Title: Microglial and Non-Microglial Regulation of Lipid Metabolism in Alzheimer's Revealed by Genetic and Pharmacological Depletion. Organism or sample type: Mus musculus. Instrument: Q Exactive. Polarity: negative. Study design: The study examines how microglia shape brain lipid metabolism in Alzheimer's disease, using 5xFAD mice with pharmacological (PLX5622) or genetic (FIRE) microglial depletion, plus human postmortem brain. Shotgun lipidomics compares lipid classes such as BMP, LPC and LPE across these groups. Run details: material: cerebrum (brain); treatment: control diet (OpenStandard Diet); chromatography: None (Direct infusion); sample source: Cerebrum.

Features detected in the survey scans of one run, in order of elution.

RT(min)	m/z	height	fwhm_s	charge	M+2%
1.20	972.914	5.6e4	3	-	-
1.20	795.441	5.6e4	6	-	-
1.20	601.445	5.5e4	6	-	-
1.20	925.421	5.5e4	6	-	-
1.20	816.925	5.5e4	4	-	-
1.20	609.452	5.4e4	6	-	-
1.20	692.445	5.3e4	6	-	-
1.20	908.425	5.2e4	3	-	-
1.20	886.603	5.2e4	6	-	-
1.20	737.491	5.0e4	8	-	-
1.20	753.900	5.0e4	3	-	-
1.20	559.455	5.0e4	4	-	-
1.20	917.420	4.9e4	4	-	-
1.20	804.515	4.9e4	6	-	-
1.20	862.392	4.9e4	3	-	-
1.20	646.952	4.9e4	5	-	-
1.20	574.313	4.8e4	6	-	-
1.20	792.429	4.8e4	5	-	-
1.20	724.985	4.8e4	6	-	-
1.20	918.426	4.8e4	5	-	-
1.20	779.401	4.7e4	2	-	-
1.20	912.389	4.6e4	4	-	-
1.20	985.815	4.5e4	7	-	-
1.20	760.483	4.4e4	6	-	-
1.20	808.510	4.4e4	7	-	-
1.20	888.933	4.4e4	5	-	-
1.20	870.944	4.3e4	7	-	-
1.20	977.880	4.2e4	7	1	-
1.20	723.494	4.2e4	6	-	-
1.20	570.952	4.2e4	5	-	-
1.20	927.884	4.2e4	7	-	-
1.20	807.498	4.1e4	7	-	-
1.20	736.483	4.1e4	4	-	-
1.20	747.977	4.1e4	4	-	-
1.20	761.490	4.1e4	7	2	-
1.20	729.404	4.1e4	4	-	-
1.20	703.904	4.1e4	4	-	-
1.20	679.406	4.0e4	2	-	-
1.20	562.917	3.9e4	5	-	-
1.20	611.907	3.8e4	2	-	-
1.20	958.420	3.8e4	7	-	-
1.20	742.440	3.8e4	9	-	-
1.20	691.525	3.6e4	7	-	-
1.20	766.929	3.6e4	5	-	-
1.20	910.890	3.6e4	5	-	-
1.20	620.416	3.4e4	7	-	-
1.20	688.946	3.4e4	2	-	-
1.20	688.480	3.4e4	7	-	-
1.20	805.576	3.4e4	6	-	-
1.20	967.416	3.3e4	7	-	-
1.20	822.925	3.3e4	7	-	-
1.20	772.525	3.3e4	7	-	-
1.20	739.001	3.3e4	8	-	-
1.20	749.407	3.3e4	8	-	-
1.20	609.442	3.2e4	3	-	-
1.20	724.483	3.2e4	7	-	-
1.20	929.391	3.1e4	3	-	-
1.20	613.299	3.1e4	8	-	-
1.20	936.886	3.0e4	3	-	-
1.20	827.898	3.0e4	3	-	-
1.20	753.954	2.9e4	4	-	-
1.20	600.510	2.8e4	10	-	-
1.20	566.951	2.8e4	5	-	-
1.21	603.321	6.5e4	7	-	-
1.21	854.931	6.5e4	3	-	-
1.21	920.921	5.1e4	4	-	-
1.21	954.924	5.0e4	6	-	-
1.21	754.938	4.2e4	2	-	-
1.21	642.447	4.1e4	5	-	-
1.21	788.941	4.0e4	7	-	-
1.21	785.437	3.8e4	8	-	-
1.21	868.948	3.7e4	10	-	-
1.21	552.455	3.7e4	8	-	-
1.21	654.945	3.3e4	4	-	-
1.21	623.954	3.2e4	4	-	-
1.21	603.948	2.4e4	4	-	-
1.21	872.922	2.4e4	6	-	-
1.21	877.890	2.3e4	5	-	-
1.22	832.546	6.3e4	6	-	-
1.22	984.417	5.6e4	6	-	-
1.22	949.914	5.4e4	6	-	-
1.22	843.932	5.3e4	6	-	-
1.22	980.934	5.3e4	6	-	-
1.22	814.557	5.2e4	6	-	-
1.22	699.493	5.0e4	7	-	-
1.22	806.543	4.7e4	6	-	-
1.22	905.618	4.6e4	8	-	-
1.22	875.427	4.4e4	6	-	-
1.22	808.547	4.3e4	7	-	-
1.22	830.945	4.3e4	6	-	-
1.22	751.000	4.3e4	5	-	-
1.22	778.556	4.2e4	8	-	-
1.22	797.529	4.1e4	6	-	-
1.22	809.515	4.1e4	6	-	-
1.22	702.513	4.1e4	7	-	-
1.22	820.510	4.1e4	7	-	-
1.22	664.346	3.9e4	8	-	-
1.22	769.499	3.9e4	4	-	-
1.22	825.432	3.9e4	5	-	-
1.22	773.489	3.8e4	6	-	-
1.22	934.940	3.8e4	7	-	-
1.22	860.589	3.7e4	7	-	-
1.22	727.904	3.5e4	4	-	-
1.22	845.391	3.5e4	4	2	-
1.22	634.335	3.3e4	8	-	-
1.22	670.459	3.3e4	7	-	-
1.22	962.386	3.3e4	5	-	-
1.22	786.562	3.2e4	6	-	-
1.22	632.327	3.1e4	7	-	-
1.22	836.893	2.9e4	6	-	-
1.22	829.397	2.9e4	8	-	-
1.22	612.913	2.8e4	3	-	-
1.22	573.958	2.7e4	3	-	-
1.22	681.471	2.6e4	7	-	-
1.22	789.958	2.2e4	5	-	-
1.23	777.439	5.3e4	6	-	-
1.23	868.430	5.0e4	6	-	-
1.23	962.970	3.1e4	8	-	-
1.23	879.393	2.7e4	7	-	-
1.24	953.836	7.2e4	9	-	-
1.24	793.936	7.2e4	5	-	-
1.24	719.467	7.0e4	6	-	-
1.24	921.846	6.0e4	7	-	-
1.24	608.940	5.4e4	5	-	-
1.24	960.424	5.1e4	6	2	-
1.24	711.364	5.1e4	7	-	-
1.24	633.939	4.8e4	5	-	-
1.24	760.942	4.8e4	8	-	-
1.24	706.936	4.7e4	6	-	-
1.24	600.254	4.7e4	7	-	-
1.24	968.941	4.7e4	6	-	-
1.24	673.391	4.5e4	5	-	-
1.24	592.450	4.4e4	7	-	-
1.24	957.785	4.4e4	7	-	-
1.24	602.452	4.3e4	6	-	-
1.24	748.482	3.9e4	6	2	-
1.24	918.831	3.8e4	6	-	-
1.24	720.515	3.8e4	7	-	-
1.24	722.450	3.7e4	8	-	-
1.24	586.358	3.7e4	6	-	-
1.24	593.284	3.5e4	7	-	-
1.24	827.454	3.4e4	8	-	-
1.24	700.525	3.2e4	7	-	-
1.24	840.528	2.9e4	7	-	-
1.24	588.953	2.9e4	6	-	-
1.24	659.449	2.7e4	8	-	-
1.24	585.325	2.7e4	6	-	-
1.25	818.433	7.2e4	6	-	-
1.25	866.921	7.0e4	5	-	-
1.25	711.901	7.0e4	7	-	-
1.25	762.505	6.9e4	7	1	-
1.25	884.424	6.7e4	6	-	-
1.25	623.295	6.4e4	7	-	-
1.25	757.383	6.3e4	6	-	-
1.25	795.899	6.0e4	5	-	-
1.25	679.357	6.0e4	6	-	-
1.25	807.931	6.0e4	5	-	-
1.25	661.904	5.9e4	5	-	-
1.25	710.430	5.8e4	6	-	-
1.25	659.547	5.7e4	7	-	-
1.25	928.888	5.7e4	5	-	-
1.25	711.434	5.6e4	6	-	-
1.25	658.379	5.6e4	7	-	-
1.25	859.521	5.5e4	6	-	-
1.25	592.404	5.3e4	6	-	-
1.25	822.575	5.2e4	3	-	-
1.25	887.475	5.0e4	6	-	-
1.25	784.431	4.9e4	5	-	-
1.25	887.845	4.8e4	8	-	-
1.25	895.892	4.6e4	5	-	-
1.25	840.563	4.5e4	6	-	-
1.25	773.530	4.5e4	7	-	-
1.25	879.603	4.5e4	6	-	-
1.25	794.893	4.4e4	6	-	-
1.25	816.529	4.4e4	9	-	-
1.25	738.501	4.2e4	9	-	-
1.25	750.498	3.9e4	7	-	-
1.25	825.545	3.9e4	6	-	-
1.25	609.286	3.9e4	8	-	-
1.25	751.544	3.6e4	7	-	-
1.25	742.536	3.2e4	9	-	-
1.25	633.323	3.0e4	7	-	-
1.25	734.434	3.0e4	6	-	-
1.25	821.542	2.9e4	4	-	-
1.25	570.914	2.8e4	7	-	-
1.25	587.953	2.7e4	7	-	-
1.25	655.440	2.6e4	5	-	-
1.25	887.608	2.2e4	4	-	-
1.25	877.432	2.1e4	5	-	-
1.26	660.947	6.0e4	6	-	-
1.26	863.562	5.6e4	6	-	-
1.26	751.939	3.8e4	7	-	-
1.26	866.501	3.7e4	8	-	-
1.26	722.511	2.9e4	8	-	-
1.26	740.383	2.9e4	9	-	-
1.27	936.935	7.1e4	7	-	-
1.27	748.519	6.7e4	6	1	-
1.27	726.541	6.0e4	7	-	-
1.27	775.545	5.8e4	6	-	-
1.27	862.605	5.8e4	7	-	-
